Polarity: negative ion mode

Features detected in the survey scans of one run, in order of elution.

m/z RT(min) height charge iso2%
158.938 5.76 9.5e0 - -
342.841 5.78 2.3e1 - -
217.826 5.78 1.5e1 - -
481.673 5.78 1.1e1 - -
511.610 5.80 1.5e1 - -
186.878 5.80 1.1e1 - -
309.786 5.82 1.8e1 - -
566.688 5.82 1.5e1 - -
402.696 5.82 1.1e1 - -
348.817 5.82 1.1e1 - -
363.704 5.83 2.4e1 - -
137.003 5.83 2.3e1 - -
507.608 5.83 1.5e1 - -
330.758 5.83 1.3e1 - -
561.663 5.83 1.3e1 - -
565.637 5.85 1.4e1 - -
342.849 5.87 2.2e1 - -
445.672 5.87 2.0e1 - -
163.885 5.87 2.0e1 - -
243.856 5.87 1.9e1 - -
101.964 5.87 1.4e1 - -
529.699 5.88 1.9e1 - -
418.779 5.88 1.8e1 - -
562.635 5.88 1.3e1 - -
414.746 5.90 2.2e1 - -
444.684 5.90 2.0e1 - -
364.710 5.92 2.6e1 - -
429.792 5.92 2.5e1 - -
320.753 5.92 2.2e1 - -
115.917 5.92 1.5e1 - -
296.783 5.93 2.2e1 - -
440.681 5.93 2.0e1 - -
296.788 5.95 2.6e1 - -
142.892 5.99 2.4e1 - -
450.661 5.99 2.0e1 - -
166.884 5.99 1.8e1 - -
216.824 5.99 1.8e1 - -
402.702 5.99 1.7e1 - -
245.809 5.99 1.1e1 - -
333.764 6.00 1.0e1 - -
